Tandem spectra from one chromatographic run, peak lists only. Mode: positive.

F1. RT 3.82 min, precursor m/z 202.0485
118.002,7
119.921,3
156.990,13
160.961,7
163.129,10
202.051,100

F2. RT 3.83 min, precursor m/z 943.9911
174.081,100
245.123,58
282.892,44
328.977,53
334.986,74
337.097,65
338.099,50
365.130,45
379.092,46
407.057,60
451.953,54
483.909,44
545.953,55
603.075,58

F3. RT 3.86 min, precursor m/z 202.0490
87.030,15
182.044,7
197.001,8
202.047,100

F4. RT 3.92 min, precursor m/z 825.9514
175.986,15
247.873,16
263.875,20
300.987,15
308.855,17
337.092,23
338.104,17
338.992,15
453.166,15
504.940,16
592.056,19
693.939,24
823.016,19
825.959,100

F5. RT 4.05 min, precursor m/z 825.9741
178.796,14
205.091,13
261.913,15
285.985,18
353.906,11
355.882,15
366.149,11
369.068,12
375.910,22
577.977,13
579.934,12
583.939,12
631.126,13
825.972,100

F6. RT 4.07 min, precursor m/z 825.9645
245.865,16
245.890,13
247.839,14
247.932,13
337.122,16
337.912,17
467.941,15
469.928,16
510.969,14
541.173,16
693.792,13
693.883,14
759.011,17
825.964,100

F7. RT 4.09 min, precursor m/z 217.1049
105.033,100
106.038,20
160.981,9
183.977,19
192.980,9
197.014,21
198.010,12
201.147,15
214.996,15
215.029,29
217.102,31

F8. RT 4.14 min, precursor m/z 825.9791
165.896,17
233.052,19
245.893,23
263.893,19
299.928,18
328.973,19
337.101,30
341.039,16
407.053,16
581.891,17
693.924,24
713.966,16
733.102,18
825.969,100

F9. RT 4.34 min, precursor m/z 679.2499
337.103,62
338.111,11
339.114,3
365.134,100
366.142,22
367.149,5

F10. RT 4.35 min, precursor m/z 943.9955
228.921,15
336.967,7
337.101,11
409.017,8
545.940,8
601.097,6
760.659,3
790.014,6
863.896,7
885.103,6
907.108,5
943.984,100

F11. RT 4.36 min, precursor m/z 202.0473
121.068,10
122.107,9
202.048,100

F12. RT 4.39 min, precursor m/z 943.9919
173.955,12
238.113,9
248.963,11
337.103,24
341.202,8
376.886,8
532.908,6
628.966,6
651.065,11
738.989,6
772.513,10
902.022,8
922.997,7
943.978,100

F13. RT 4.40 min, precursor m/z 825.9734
203.251,68
243.120,87
251.088,51
266.882,61
302.943,62
315.949,63
321.089,61
418.082,84
465.956,79
491.927,71
524.082,62
664.002,92
741.268,62
816.100,100

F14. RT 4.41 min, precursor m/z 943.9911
246.097,8
324.923,8
330.771,10
336.992,9
402.007,8
431.034,10
451.473,8
535.032,12
600.162,7
623.389,8
677.960,7
787.064,7
927.387,7
943.982,100

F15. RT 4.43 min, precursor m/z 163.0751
105.029,22
151.576,13
163.073,100

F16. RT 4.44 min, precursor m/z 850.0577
227.923,21
234.968,23
267.056,23
289.965,28
337.100,25
359.938,25
369.010,35
451.944,29
469.955,25
483.715,21
655.971,26
807.923,23
807.996,100
808.956,21

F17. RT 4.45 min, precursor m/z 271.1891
119.090,10
203.056,6
219.080,7
229.215,9
252.925,7
255.066,9
271.189,100

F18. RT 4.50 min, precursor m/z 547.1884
133.976,14
169.991,15
177.012,12
184.953,12
233.032,12
233.071,43
248.919,18
320.807,11
320.915,12
333.088,11
337.103,100
338.111,79
340.920,8
345.154,11

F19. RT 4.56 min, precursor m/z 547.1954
115.964,19
133.960,13
233.041,17
238.956,12
247.942,19
318.914,20
337.081,91
337.103,100
338.113,26
341.207,12
346.904,19
448.008,13
453.930,22
511.499,12

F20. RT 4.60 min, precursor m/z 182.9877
97.970,29
100.944,22
108.957,23
140.922,23
141.822,9
141.962,22
146.884,15
148.956,19
149.979,17
159.933,27
159.969,100
160.064,5
162.010,22
181.083,17

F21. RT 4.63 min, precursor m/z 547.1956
228.903,14
233.078,14
286.050,7
308.950,7
337.107,100
338.099,22
339.110,28
353.004,9
365.855,9
404.878,7
407.040,7
502.047,9
509.996,9
511.173,7

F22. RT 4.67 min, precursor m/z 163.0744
105.032,28
163.073,100

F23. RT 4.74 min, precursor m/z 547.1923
226.987,7
231.248,7
232.997,12
233.033,9
233.076,16
244.882,7
249.893,6
321.922,7
337.103,100
338.092,10
338.119,16
454.930,6
526.987,7
541.955,6

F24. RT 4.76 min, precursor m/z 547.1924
115.956,15
166.034,13
203.034,13
229.883,11
233.066,23
234.057,13
247.931,12
248.909,12
337.059,36
337.105,100
338.064,18
338.109,18
339.112,12
454.916,11

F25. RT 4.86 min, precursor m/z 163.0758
105.032,13
163.078,100

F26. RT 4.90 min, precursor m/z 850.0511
227.929,16
229.086,24
328.968,34
416.948,16
445.196,17
451.970,14
471.957,27
535.008,15
640.069,16
675.962,15
675.999,23
807.668,22
807.991,100
850.062,61

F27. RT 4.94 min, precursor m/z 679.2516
337.018,2
337.104,50
338.108,9
365.061,4
365.136,100
366.138,15

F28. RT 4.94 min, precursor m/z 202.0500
153.101,14
202.048,100

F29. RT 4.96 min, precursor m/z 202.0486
87.028,100
119.078,52
126.052,67
168.140,13

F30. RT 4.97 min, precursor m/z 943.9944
233.081,12
238.102,16
347.982,13
405.053,19
429.123,8
444.924,10
515.672,13
530.753,13
630.907,10
631.984,9
655.000,12
685.392,9
862.997,15
943.992,100

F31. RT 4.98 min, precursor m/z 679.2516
337.016,2
337.104,63
338.108,8
340.374,2
365.138,100
366.054,2
366.137,23
367.143,4

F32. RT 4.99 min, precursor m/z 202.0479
114.024,14
134.096,14
156.091,9
165.092,12
177.943,13
202.048,100

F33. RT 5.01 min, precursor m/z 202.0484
125.091,9
142.952,11
175.078,9
177.167,6
177.958,8
202.049,100

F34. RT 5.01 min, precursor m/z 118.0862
113.961,100

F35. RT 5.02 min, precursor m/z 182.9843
141.962,100
157.974,8
158.978,35
159.929,19
159.970,70
160.946,28
165.090,31
177.961,29
177.981,39

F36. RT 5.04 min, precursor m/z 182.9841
131.966,6
131.975,9
132.981,15
141.942,15
142.016,10
159.819,10
159.969,100
169.993,14
174.995,8
177.985,15
179.977,12
181.024,5

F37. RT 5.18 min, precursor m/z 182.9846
90.950,15
97.966,11
131.976,11
149.985,10
156.099,18
158.957,15
159.932,14
159.967,100
160.972,11
165.135,14
176.982,18
177.950,15
177.976,10
178.973,11

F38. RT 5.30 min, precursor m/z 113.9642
113.962,59
114.089,100

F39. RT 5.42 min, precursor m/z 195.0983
171.949,12
195.098,100

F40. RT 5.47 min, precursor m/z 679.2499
337.102,42
338.109,13
339.113,2
365.042,5
365.137,100
366.136,23
367.143,3

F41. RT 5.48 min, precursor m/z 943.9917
337.077,13
337.120,24
379.030,13
445.079,11
540.195,15
598.939,11
631.140,9
633.256,8
645.589,15
780.741,10
882.372,10
937.983,9
941.046,12
943.998,100

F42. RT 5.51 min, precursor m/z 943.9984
201.047,100
291.943,52
337.062,70
520.112,29
537.136,50
633.442,97
647.051,52
663.339,42
701.005,70
709.849,48
742.684,65
864.206,42
924.633,42
938.913,29

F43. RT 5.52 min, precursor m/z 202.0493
118.946,8
159.946,8
202.047,100

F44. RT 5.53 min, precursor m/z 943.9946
193.132,7
210.891,13
233.076,6
347.904,7
365.130,8
416.008,6
459.116,6
494.835,7
549.262,11
583.047,7
677.934,7
804.658,7
826.812,8
943.987,100

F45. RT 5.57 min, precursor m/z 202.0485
135.120,7
150.969,9
178.984,11
180.921,4
202.049,100

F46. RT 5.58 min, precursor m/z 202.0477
87.035,7
130.952,10
202.049,100

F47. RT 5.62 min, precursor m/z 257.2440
81.924,5
149.131,39
196.125,23
220.205,27
233.065,40
250.949,19
257.248,100

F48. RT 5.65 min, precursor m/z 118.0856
100.076,14
118.087,100

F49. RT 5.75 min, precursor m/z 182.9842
85.103,10
96.936,13
113.957,9
116.923,15
118.927,13
131.972,15
141.957,35
143.977,12
148.981,14
158.969,15
159.942,14
159.972,100
165.127,15
166.106,11

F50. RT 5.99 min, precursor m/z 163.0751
105.035,8
163.075,100

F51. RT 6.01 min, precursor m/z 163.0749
105.035,100
107.037,50

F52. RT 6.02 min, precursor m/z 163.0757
105.034,44
163.078,100

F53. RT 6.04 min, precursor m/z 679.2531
337.105,66
338.115,13
365.071,7
365.136,100
366.137,35
367.141,6
390.957,2

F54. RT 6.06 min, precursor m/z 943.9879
314.785,13
338.115,13
347.001,16
366.129,7
426.678,12
526.932,7
532.138,8
599.147,5
754.793,7
940.098,6
943.987,100

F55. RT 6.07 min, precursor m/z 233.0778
178.979,11
190.980,13
209.952,5
233.079,100

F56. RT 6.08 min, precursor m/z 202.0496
117.061,10
202.047,100

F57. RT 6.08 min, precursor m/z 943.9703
337.094,33
338.122,11
399.108,9
400.065,12
416.996,8
419.025,11
474.887,12
523.146,7
591.131,8
597.959,7
603.029,7
626.893,7
722.899,11
943.983,100

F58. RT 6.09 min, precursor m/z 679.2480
337.020,2
337.104,58
338.112,12
339.086,3
365.137,100
366.073,3
366.136,28
367.135,3

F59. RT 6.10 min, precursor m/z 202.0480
114.037,15
127.051,14
132.110,10
143.993,10
161.088,10
176.972,7
202.047,100

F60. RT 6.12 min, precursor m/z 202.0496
84.941,6
87.034,7
146.963,8
159.961,6
178.943,5
202.049,100

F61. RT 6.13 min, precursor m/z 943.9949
160.083,11
309.235,8
337.117,7
411.231,8
418.095,9
422.804,7
461.141,8
574.922,7
587.624,7
637.887,10
666.399,7
714.986,7
832.948,6
943.990,100

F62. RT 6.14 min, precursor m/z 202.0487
87.018,10
105.037,5
141.962,7
155.972,6
177.988,6
202.046,100

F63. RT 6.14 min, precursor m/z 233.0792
186.116,94
215.019,100

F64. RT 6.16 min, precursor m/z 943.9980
308.816,12
321.274,9
337.104,13
365.124,20
366.060,4
461.117,11
479.794,5
526.199,5
629.086,8
630.095,8
663.307,11
928.109,4
943.997,100

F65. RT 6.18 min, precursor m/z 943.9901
337.055,8
365.126,11
366.134,7
439.221,5
556.243,2
599.186,5
601.108,3
613.194,6
620.765,5
626.608,8
661.118,5
854.750,5
943.992,100

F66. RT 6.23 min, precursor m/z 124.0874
113.963,17
124.089,100

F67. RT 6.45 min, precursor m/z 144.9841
103.960,21
121.966,100
123.162,4

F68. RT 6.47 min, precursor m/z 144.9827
121.964,100
122.022,29
131.964,27
144.984,46

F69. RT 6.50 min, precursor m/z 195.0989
170.962,13
195.098,100

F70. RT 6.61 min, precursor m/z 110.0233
77.998,100

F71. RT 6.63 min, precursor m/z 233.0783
232.136,22
233.037,42
233.077,100

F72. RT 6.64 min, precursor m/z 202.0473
137.957,100
158.102,71
183.970,79
185.087,96

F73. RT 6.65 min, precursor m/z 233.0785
215.112,15
233.079,100

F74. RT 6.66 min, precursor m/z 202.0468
87.030,18
159.945,6
202.050,100

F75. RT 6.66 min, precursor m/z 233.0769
179.119,5
227.959,13
233.079,100

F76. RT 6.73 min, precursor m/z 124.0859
90.947,15
113.963,16
124.087,100

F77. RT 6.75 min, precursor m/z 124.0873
108.951,7
117.955,9
124.085,100

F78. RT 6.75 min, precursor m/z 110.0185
97.003,24
98.513,100

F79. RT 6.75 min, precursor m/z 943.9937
337.078,18
394.951,7
403.810,10
490.981,11
606.947,6
633.062,10
686.793,10
850.329,10
883.920,7
907.816,10
943.998,100

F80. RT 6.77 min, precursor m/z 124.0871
108.953,32
124.088,100

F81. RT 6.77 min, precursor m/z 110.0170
87.002,100
98.991,22

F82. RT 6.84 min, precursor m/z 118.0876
117.024,14
118.006,8
118.082,100

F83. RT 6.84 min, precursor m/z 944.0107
287.175,100
337.111,85
365.133,96
381.851,73
383.279,25
383.807,46
631.074,67
913.965,44

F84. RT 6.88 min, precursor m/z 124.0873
114.968,18
124.087,100

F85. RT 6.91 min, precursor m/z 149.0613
105.032,16
115.023,12
124.968,10
149.058,100

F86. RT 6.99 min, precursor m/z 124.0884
81.057,11
113.971,10
124.085,100

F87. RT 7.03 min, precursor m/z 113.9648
113.936,11
113.972,100
114.093,37

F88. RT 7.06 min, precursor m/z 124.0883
105.940,8
124.089,100

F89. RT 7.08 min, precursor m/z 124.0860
123.041,11
123.081,15
123.875,6
123.967,15
124.033,10
124.048,7
124.085,100
124.137,4

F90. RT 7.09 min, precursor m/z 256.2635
88.067,91
153.132,70
192.985,100
237.212,88

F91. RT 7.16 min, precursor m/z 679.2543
337.033,3
337.106,62
338.106,14
339.108,3
365.136,100
366.049,3
366.135,27
367.138,6

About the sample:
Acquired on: maXis
Method: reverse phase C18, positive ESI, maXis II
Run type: blank
Project: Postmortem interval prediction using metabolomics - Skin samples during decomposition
